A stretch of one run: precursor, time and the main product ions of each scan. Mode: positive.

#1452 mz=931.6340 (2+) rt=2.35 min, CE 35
{1491.2532, 20}
{1472.1725, 17}
{1361.9420, 32}
{1172.4668, 16}
{931.6309, 100}
{923.6166, 32}
{678.0152, 16}
{570.8309, 18}
{457.4892, 17}
{355.6961, 15}
{342.5978, 14}
{341.7769, 18}
{313.3095, 36}
{285.2214, 14}
{255.5197, 14}
{229.6512, 21}
{221.1369, 18}
{210.3650, 14}
{185.7070, 12}
{177.1113, 74}
{175.3951, 14}
{173.4671, 31}
{173.4580, 71}

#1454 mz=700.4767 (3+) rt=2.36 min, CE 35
{1916.4398, 40}
{1452.6863, 29}
{1219.8568, 27}
{1171.9425, 30}
{931.6240, 34}
{912.8714, 26}
{782.1327, 27}
{683.5274, 100}
{683.3975, 26}
{601.2293, 26}
{547.5096, 22}
{545.4814, 25}
{452.1985, 24}
{444.1043, 23}
{432.0406, 23}
{357.3357, 29}
{353.2164, 38}
{313.3091, 33}
{311.4585, 25}
{279.4620, 26}
{265.1647, 28}
{243.1508, 28}
{228.6422, 20}
{221.1376, 39}
{207.6372, 24}
{201.6778, 19}
{199.1244, 49}
{177.1114, 94}
{175.0960, 19}
{173.4653, 26}
{173.4580, 31}

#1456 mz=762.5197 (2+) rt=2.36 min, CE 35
{1410.1219, 39}
{1098.9231, 36}
{762.5213, 100}
{553.6724, 40}
{547.4761, 35}
{426.9184, 31}
{286.6596, 31}
{203.2180, 28}
{194.8833, 27}
{179.7236, 28}
{177.1109, 29}
{173.4596, 63}
{147.3820, 24}
{147.3726, 47}
{147.3632, 53}
{147.3540, 50}
{147.3349, 31}
{134.0403, 24}
{133.0854, 71}

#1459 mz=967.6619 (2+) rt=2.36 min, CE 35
{1839.6351, 6}
{1433.0105, 7}
{1356.8197, 9}
{1333.2936, 7}
{1282.5929, 7}
{1180.7242, 7}
{1021.5186, 7}
{967.6584, 100}
{828.5321, 7}
{776.2462, 6}
{634.1168, 6}
{544.2634, 6}
{328.7502, 6}
{283.1740, 8}
{265.1626, 7}
{250.7191, 5}
{222.6267, 6}
{221.1374, 8}
{177.1115, 24}
{173.4679, 17}
{173.4583, 83}
{165.4036, 5}

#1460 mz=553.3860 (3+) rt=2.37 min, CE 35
{1568.0123, 28}
{1436.6335, 26}
{1303.4327, 27}
{1159.8934, 26}
{813.2304, 26}
{751.5294, 24}
{711.1216, 28}
{651.7988, 25}
{536.4598, 49}
{523.0220, 24}
{481.2764, 25}
{348.8376, 27}
{263.1454, 24}
{259.2677, 26}
{236.6299, 23}
{232.3264, 23}
{221.1379, 52}
{177.1113, 79}
{173.4589, 100}
{141.6824, 18}

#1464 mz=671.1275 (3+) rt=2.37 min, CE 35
{1141.8256, 9}
{1140.8138, 12}
{1096.7906, 9}
{1052.7645, 8}
{1004.6173, 8}
{932.1346, 8}
{910.1197, 14}
{909.6214, 13}
{888.1074, 13}
{887.6057, 8}
{866.0906, 11}
{828.5121, 10}
{775.4836, 11}
{767.4658, 10}
{671.1251, 11}
{397.2425, 9}
{357.3356, 20}
{353.2163, 17}
{342.2772, 11}
{341.7757, 15}
{313.3090, 22}
{309.1898, 12}
{283.1740, 12}
{273.6774, 11}
{265.1635, 17}
{251.6643, 14}
{243.1509, 22}
{239.1483, 8}
{229.6504, 13}
{221.1374, 73}
{207.6379, 10}
{199.1244, 23}
{177.1113, 100}
{175.0961, 9}
{173.4660, 34}
{173.4564, 40}

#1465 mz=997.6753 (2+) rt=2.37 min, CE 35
{1916.6246, 7}
{1714.1531, 7}
{1713.1589, 7}
{1670.1292, 7}
{1625.0878, 7}
{1489.9207, 6}
{1445.8693, 7}
{1400.8485, 8}
{1224.7581, 7}
{997.6786, 100}
{990.1705, 7}
{989.6611, 15}
{989.1560, 12}
{576.2334, 6}
{476.8923, 5}
{441.2685, 6}
{357.3358, 15}
{353.2152, 9}
{313.3086, 20}
{312.3195, 5}
{309.1889, 8}
{283.1738, 5}
{282.1902, 5}
{265.1628, 8}
{251.6641, 6}
{247.0786, 4}
{240.7476, 5}
{229.6500, 6}
{221.6390, 5}
{221.1373, 25}
{199.1242, 12}
{178.1138, 5}
{177.1112, 54}
{175.0956, 10}
{173.4592, 76}
{161.1161, 9}

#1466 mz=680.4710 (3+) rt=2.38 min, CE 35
{1124.8203, 15}
{1080.7954, 22}
{1004.6192, 12}
{992.7450, 11}
{948.7144, 11}
{916.5645, 18}
{865.1216, 9}
{855.5129, 17}
{784.4832, 16}
{767.4568, 11}
{763.8644, 10}
{723.4412, 11}
{673.4817, 10}
{672.9801, 29}
{664.4545, 29}
{608.3937, 12}
{496.2693, 11}
{415.2565, 9}
{397.2426, 12}
{385.3680, 22}
{353.2161, 20}
{341.3405, 24}
{309.1901, 12}
{306.2037, 10}
{285.5151, 9}
{265.1634, 20}
{251.6639, 31}
{243.1503, 17}
{229.6505, 16}
{221.6394, 11}
{221.1376, 59}
{207.6380, 10}
{199.1243, 30}
{177.1113, 100}
{175.0957, 17}
{173.4644, 10}

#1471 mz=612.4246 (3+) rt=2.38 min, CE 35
{1147.5300, 11}
{960.5924, 11}
{912.2343, 11}
{792.0463, 11}
{784.4926, 10}
{777.3603, 11}
{595.4716, 24}
{595.3384, 14}
{476.1329, 10}
{355.4193, 10}
{353.2172, 10}
{316.7418, 10}
{313.3102, 16}
{280.0438, 10}
{254.3732, 9}
{221.1370, 27}
{218.4495, 11}
{215.2869, 10}
{199.1241, 14}
{190.3093, 8}
{186.3895, 9}
{177.1115, 54}
{176.6464, 8}
{173.4589, 100}
{163.2170, 9}
{152.9222, 7}

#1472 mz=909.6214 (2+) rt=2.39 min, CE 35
{1668.3993, 69}
{1222.0760, 50}
{1205.1025, 51}
{474.4635, 51}
{441.4993, 57}
{342.9286, 47}
{296.3129, 43}
{207.0027, 48}
{192.7744, 42}
{177.1116, 51}
{173.4651, 100}
{160.7433, 41}
{158.7612, 36}

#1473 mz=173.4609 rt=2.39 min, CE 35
{173.4645, 72}
{173.4571, 60}
{170.2654, 48}
{147.7926, 45}
{147.3841, 67}
{147.3734, 44}
{147.3639, 84}
{147.3550, 100}
{147.3454, 78}
{147.3347, 53}
{123.1969, 48}
{75.0518, 39}
{73.9531, 37}
{70.2335, 46}
{68.8405, 43}
{62.7463, 45}
{61.8459, 51}
{56.8026, 45}

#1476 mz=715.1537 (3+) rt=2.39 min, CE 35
{1249.1749, 17}
{931.6293, 17}
{910.1199, 16}
{842.0203, 15}
{820.0089, 14}
{775.4822, 17}
{715.1548, 17}
{546.3585, 13}
{483.3293, 12}
{414.7908, 13}
{396.4384, 14}
{357.3346, 25}
{327.1996, 15}
{319.7621, 13}
{313.3089, 36}
{276.7372, 12}
{265.1632, 20}
{221.1376, 52}
{207.6376, 16}
{199.1247, 26}
{193.0100, 10}
{186.9762, 15}
{177.1113, 76}
{173.4667, 50}
{173.4571, 100}
{173.1649, 12}

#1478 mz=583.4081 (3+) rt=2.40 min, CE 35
{1218.5707, 8}
{835.7068, 8}
{780.4374, 9}
{643.5549, 8}
{619.0181, 9}
{549.6004, 8}
{538.5362, 14}
{331.2831, 8}
{293.8561, 9}
{283.2816, 8}
{229.6512, 9}
{222.7215, 6}
{221.1372, 10}
{177.1115, 17}
{173.4603, 100}
{167.6882, 6}
{159.0146, 6}
{155.7148, 8}
{149.8085, 6}

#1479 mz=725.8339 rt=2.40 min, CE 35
{485.4979, 2}
{473.4019, 3}
{397.2450, 2}
{385.3700, 4}
{353.2181, 3}
{341.3439, 5}
{341.0895, 3}
{309.1921, 4}
{283.1767, 2}
{265.1647, 4}
{221.1392, 15}
{199.1260, 7}
{177.1127, 32}
{175.0971, 4}
{159.1020, 2}
{155.0990, 2}
{134.0896, 7}
{133.0863, 70}
{131.0701, 4}
{125.1327, 2}
{117.0912, 10}
{113.0598, 5}
{111.1170, 4}
{105.9497, 2}
{102.0678, 6}
{97.1013, 7}
{90.0630, 5}
{89.0599, 100}
{87.0442, 26}
{85.1014, 15}
{83.0857, 2}

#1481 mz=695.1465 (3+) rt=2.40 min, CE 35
{1898.2449, 14}
{1274.8374, 12}
{1273.3158, 12}
{1159.6697, 11}
{974.6776, 12}
{967.6529, 18}
{960.5898, 13}
{924.1373, 15}
{916.5540, 15}
{886.0438, 12}
{861.9224, 11}
{828.5107, 14}
{803.1259, 11}
{775.9818, 11}
{625.6448, 10}
{605.7145, 14}
{442.5684, 11}
{430.0381, 11}
{397.2420, 18}
{385.3690, 22}
{353.2165, 18}
{341.3403, 24}
{317.7031, 10}
{289.0711, 10}
{265.1639, 29}
{251.6632, 17}
{243.6519, 11}
{243.1506, 17}
{229.6502, 20}
{221.1375, 57}
{199.1245, 21}
{185.6243, 10}
{177.1113, 100}
{175.0954, 10}
{173.4664, 63}
{173.4569, 97}

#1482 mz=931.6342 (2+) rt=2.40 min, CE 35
{1608.7635, 9}
{1282.5259, 7}
{1220.2870, 7}
{931.6331, 24}
{923.8322, 8}
{786.6063, 8}
{621.7286, 8}
{464.5016, 8}
{281.6181, 6}
{275.2221, 6}
{259.0699, 8}
{241.3122, 6}
{237.2668, 6}
{221.1374, 8}
{195.2653, 6}
{190.8438, 6}
{177.1114, 15}
{174.9258, 6}
{173.4628, 100}
{166.9691, 6}
{159.1012, 5}

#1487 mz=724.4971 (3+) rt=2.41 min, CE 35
{1460.7196, 11}
{1212.8741, 12}
{1168.8480, 12}
{1124.8162, 13}
{1092.6650, 13}
{1080.7897, 11}
{1048.6433, 12}
{1012.1860, 13}
{968.1611, 14}
{967.6614, 18}
{924.1336, 21}
{872.5450, 12}
{841.5151, 15}
{819.5078, 16}
{784.4882, 13}
{724.5034, 12}
{719.1564, 15}
{397.2414, 14}
{385.3663, 31}
{355.7912, 12}
{353.2159, 22}
{341.3402, 25}
{325.2644, 12}
{309.1898, 15}
{273.6762, 15}
{265.1638, 31}
{251.6639, 16}
{243.1508, 30}
{229.6507, 21}
{221.6394, 12}
{221.1377, 78}
{199.1243, 37}
{177.1113, 100}
{175.0957, 12}
{173.4664, 37}
{173.4569, 67}

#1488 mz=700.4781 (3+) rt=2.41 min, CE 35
{1092.6661, 9}
{976.1631, 8}
{960.5917, 11}
{932.1299, 18}
{931.6285, 13}
{916.5615, 11}
{887.6055, 11}
{866.0973, 10}
{855.5195, 11}
{784.4828, 10}
{767.4705, 9}
{700.4829, 9}
{683.5283, 17}
{441.2654, 8}
{397.2425, 8}
{363.7894, 18}
{357.3354, 12}
{353.2161, 18}
{342.2780, 10}
{341.7760, 19}
{313.3091, 23}
{309.1898, 17}
{305.8645, 9}
{295.6896, 8}
{283.1740, 15}
{273.6767, 13}
{265.1638, 17}
{251.6640, 15}
{243.1504, 25}
{229.6504, 18}
{221.1375, 59}
{207.6374, 10}
{199.1244, 27}
{177.1114, 100}
{175.0957, 16}
{173.4601, 61}

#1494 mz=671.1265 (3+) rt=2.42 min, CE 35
{1958.2170, 18}
{1916.2740, 25}
{1553.4419, 17}
{1171.0917, 15}
{1108.0570, 16}
{916.2214, 15}
{671.1232, 19}
{665.7806, 14}
{641.0986, 15}
{489.2075, 14}
{341.7763, 21}
{335.2937, 15}
{334.7876, 16}
{313.3072, 22}
{245.1197, 13}
{226.4984, 14}
{221.1378, 39}
{213.8456, 13}
{199.1235, 13}
{177.1111, 61}
{173.4666, 60}
{173.4569, 100}

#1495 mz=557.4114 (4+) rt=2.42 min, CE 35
{1770.7728, 10}
{1044.5603, 10}
{1009.3154, 10}
{559.5153, 29}
{544.8446, 7}
{491.3270, 8}
{265.1633, 9}
{242.9422, 7}
{221.1379, 26}
{192.8962, 7}
{189.1274, 8}
{177.1113, 28}
{173.4641, 100}
{173.4546, 29}
{172.2387, 5}

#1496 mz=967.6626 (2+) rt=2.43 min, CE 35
{1506.7975, 44}
{967.6580, 100}
{761.3677, 39}
{370.7931, 40}
{337.6204, 42}
{257.6669, 35}
{249.2913, 39}
{228.4378, 36}
{203.0566, 31}
{198.9463, 32}
{178.0406, 36}
{173.4639, 60}
{166.2358, 30}
{159.6443, 35}
{158.6832, 31}

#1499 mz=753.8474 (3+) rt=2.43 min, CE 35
{1916.3583, 14}
{1474.4790, 10}
{1300.9327, 14}
{1256.8940, 11}
{1136.6971, 10}
{1056.2164, 14}
{1048.6392, 15}
{1034.1925, 12}
{1012.1820, 12}
{1004.6185, 11}
{990.1711, 10}
{989.6702, 11}
{968.1631, 13}
{930.0692, 11}
{842.0216, 10}
{753.8470, 15}
{748.1691, 11}
{385.3672, 18}
{377.8038, 10}
{353.2169, 13}
{341.3406, 33}
{327.1996, 14}
{309.1891, 12}
{283.1740, 13}
{273.6775, 14}
{265.1634, 16}
{251.6633, 17}
{243.1503, 20}
{229.6502, 17}
{221.1374, 65}
{207.6376, 13}
{199.1244, 38}
{177.1113, 77}
{175.0958, 16}
{173.4671, 32}
{173.4576, 100}

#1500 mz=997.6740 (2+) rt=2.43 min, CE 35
{989.6636, 7}
{917.1503, 6}
{788.8741, 7}
{460.3764, 5}
{355.0681, 7}
{289.5427, 5}
{287.5238, 6}
{271.1710, 5}
{221.1376, 10}
{177.2490, 5}
{177.1113, 17}
{173.4607, 100}
{159.0049, 5}

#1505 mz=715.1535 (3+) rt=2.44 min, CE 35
{1228.8568, 8}
{1092.6667, 15}
{1048.6509, 10}
{1004.6183, 9}
{998.1741, 10}
{976.1581, 9}
{975.6653, 10}
{954.1502, 8}
{932.6315, 8}
{932.1291, 11}
{910.1208, 10}
{909.6246, 13}
{888.1089, 10}
{841.5228, 9}
{820.0057, 14}
{715.1518, 19}
{709.8123, 10}
{507.4237, 9}
{397.2422, 10}
{357.3346, 18}
{341.7751, 12}
{319.7623, 9}
{313.3087, 25}
{309.1888, 11}
{282.1893, 8}
{265.1632, 19}
{251.6640, 14}
{243.1505, 18}
{229.6504, 19}
{221.1374, 50}
{219.1218, 10}
{199.1243, 32}
{177.1113, 100}
{175.0958, 13}
{173.4634, 59}
{173.4541, 11}

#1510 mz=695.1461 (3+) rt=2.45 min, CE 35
{385.3666, 13}
{341.3419, 17}
{312.4968, 13}
{265.1642, 13}
{229.6512, 15}
{221.1372, 41}
{216.6925, 10}
{214.4719, 11}
{212.0097, 11}
{190.7173, 10}
{189.4402, 10}
{186.1959, 11}
{177.1111, 66}
{175.2902, 12}
{173.4650, 100}
{173.4554, 57}
{171.1265, 9}
{159.0204, 10}

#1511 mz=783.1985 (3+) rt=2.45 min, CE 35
{1792.7207, 9}
{1249.5387, 9}
{1180.7219, 9}
{911.6316, 9}
{843.7887, 9}
{819.5662, 9}
{760.9397, 9}
{749.9205, 8}
{588.2854, 9}
{457.2149, 10}
{435.4395, 7}
{386.9115, 8}
{384.6372, 8}
{328.8218, 7}
{275.3633, 7}
{254.1686, 7}
{238.4854, 10}
{233.6903, 7}
{221.1373, 23}
{218.8161, 7}
{199.1250, 8}
{177.1113, 28}
{175.0966, 7}
{173.4615, 100}

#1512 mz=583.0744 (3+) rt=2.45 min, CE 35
{1598.4354, 15}
{1283.9771, 14}
{830.9392, 15}
{783.8000, 13}
{772.7754, 14}
{491.1238, 13}
{370.5967, 13}
{294.6716, 11}
{290.9273, 13}
{285.8118, 12}
{251.9062, 12}
{247.2621, 11}
{226.8942, 12}
{220.8851, 13}
{201.5334, 11}
{185.1007, 11}
{182.3652, 12}
{177.1111, 32}
{173.4639, 100}
{173.4545, 32}
{167.6718, 11}
{146.8035, 13}

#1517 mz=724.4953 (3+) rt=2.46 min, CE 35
{1916.4520, 16}
{1655.4672, 14}
{1474.4507, 12}
{1226.6035, 13}
{901.6234, 14}
{724.5013, 35}
{662.0977, 11}
{478.0112, 12}
{367.0278, 12}
{355.7928, 12}
{337.7403, 10}
{306.5038, 13}
{303.9183, 11}
{251.6631, 17}
{247.5159, 11}
{243.1497, 13}
{227.4111, 13}
{221.1371, 37}
{210.0775, 10}
{203.8136, 13}
{199.1245, 27}
{177.1113, 57}
{173.4673, 32}
{173.4577, 100}
{168.1075, 8}
{156.8448, 8}

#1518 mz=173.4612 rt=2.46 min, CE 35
{173.4590, 100}
{133.0124, 9}
{128.0699, 14}
{106.7563, 10}
{85.6591, 9}
{80.4796, 10}
{56.3902, 11}
{54.1684, 8}
{51.6230, 11}

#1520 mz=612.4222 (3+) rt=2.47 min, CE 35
{1702.2438, 29}
{834.3345, 23}
{774.2697, 30}
{695.3262, 25}
{633.0291, 27}
{595.4758, 100}
{575.3411, 25}
{371.2258, 27}
{343.7470, 20}
{221.1374, 35}
{211.5214, 21}
{193.4634, 22}
{177.1115, 62}
{173.4612, 50}
{147.3873, 23}
{147.3795, 23}
{147.3719, 26}
{147.3624, 40}
{147.3539, 46}
{147.3447, 34}
{147.3371, 21}

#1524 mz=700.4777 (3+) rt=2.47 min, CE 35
{1129.9900, 18}
{1028.7295, 16}
{737.4329, 17}
{683.5267, 43}
{620.3871, 16}
{561.1004, 17}
{486.4642, 16}
{451.4557, 17}
{394.8804, 20}
{393.6245, 16}
{313.3100, 27}
{312.5474, 14}
{265.1642, 17}
{221.1374, 54}
{199.1244, 17}
{177.1113, 100}
{173.4663, 27}
{173.4573, 57}
{172.7529, 15}
{168.3513, 14}

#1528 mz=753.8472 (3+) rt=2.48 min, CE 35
{1750.6804, 19}
{1235.2629, 28}
{1034.2084, 24}
{861.1074, 20}
{833.0044, 21}
{487.9084, 16}
{385.3662, 17}
{341.3397, 34}
{320.4137, 16}
{280.2258, 15}
{276.4340, 15}
{251.6633, 20}
{221.1375, 72}
{216.4218, 15}
{207.6378, 20}
{199.1247, 41}
{189.1455, 15}
{177.1114, 100}
{173.4586, 72}

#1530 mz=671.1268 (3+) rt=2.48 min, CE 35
{1916.4912, 21}
{1373.2853, 9}
{1026.7594, 9}
{374.2818, 7}
{369.3784, 8}
{355.5556, 7}
{353.2147, 8}
{296.1652, 7}
{291.1991, 7}
{221.1374, 11}
{210.6292, 6}
{177.1112, 15}
{173.4605, 100}

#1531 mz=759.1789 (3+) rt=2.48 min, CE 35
{1705.8806, 29}
{1322.9945, 35}
{1042.1948, 43}
{587.8811, 29}
{530.0660, 29}
{357.3341, 53}
{349.6874, 37}
{327.9626, 26}
{324.4171, 23}
{221.1379, 36}
{210.5001, 28}
{177.1114, 100}
{173.4588, 44}

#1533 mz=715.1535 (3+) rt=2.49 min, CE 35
{959.5327, 20}
{805.4080, 17}
{715.1574, 20}
{572.4000, 16}
{539.2672, 13}
{441.0589, 14}
{439.2299, 14}
{415.6061, 18}
{357.3347, 22}
{313.3089, 21}
{283.1751, 15}
{274.5200, 15}
{255.2774, 15}
{249.1700, 13}
{236.3083, 13}
{221.1380, 52}
{202.5477, 15}
{199.1248, 18}
{177.1112, 75}
{173.4655, 100}
{173.4559, 91}
{171.3686, 13}
{167.0861, 12}

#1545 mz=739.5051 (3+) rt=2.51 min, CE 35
{1240.0907, 23}
{698.7444, 21}
{678.6301, 20}
{513.0554, 23}
{413.6368, 19}
{360.3255, 20}
{292.5763, 20}
{254.9938, 18}
{252.7300, 16}
{246.7892, 17}
{245.4846, 16}
{238.5942, 17}
{233.3186, 19}
{225.3019, 17}
{224.0477, 16}
{207.1403, 19}
{177.1116, 36}
{173.4661, 84}
{173.4564, 100}
{164.5502, 17}
{157.0512, 19}

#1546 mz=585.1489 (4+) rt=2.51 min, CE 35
{965.1459, 10}
{536.0814, 10}
{349.0974, 11}
{340.4722, 9}
{322.8553, 11}
{311.1255, 9}
{221.1380, 8}
{189.1654, 10}
{180.3342, 8}
{177.1114, 19}
{176.1449, 9}
{175.0963, 8}
{173.4612, 100}

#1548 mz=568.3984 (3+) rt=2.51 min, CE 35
{1647.1395, 9}
{1006.6418, 9}
{553.7319, 7}
{551.4493, 21}
{308.5524, 6}
{221.1374, 15}
{215.8815, 7}
{199.1245, 7}
{198.8131, 7}
{177.1114, 9}
{173.4609, 100}
{161.4274, 5}
{155.4973, 5}

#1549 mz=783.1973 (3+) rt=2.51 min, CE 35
{1448.5399, 50}
{823.0539, 44}
{615.1957, 45}
{501.5704, 40}
{485.3314, 42}
{388.1043, 42}
{326.2974, 40}
{269.0251, 49}
{266.2112, 39}
{221.1370, 65}
{183.8617, 40}
{177.1113, 100}
{173.4605, 68}

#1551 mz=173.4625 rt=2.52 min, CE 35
{94.9737, 81}
{85.1030, 98}
{59.0563, 100}

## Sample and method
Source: Homo sapiens
Mass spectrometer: Obitrap ID-X Tribrid
Decomposition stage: Skeletonised
Time: 219 days post-mortem
Material: tibial bone
Method: HILIC, positive ESI, metabolomics
Clinical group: deceased body donor
Study: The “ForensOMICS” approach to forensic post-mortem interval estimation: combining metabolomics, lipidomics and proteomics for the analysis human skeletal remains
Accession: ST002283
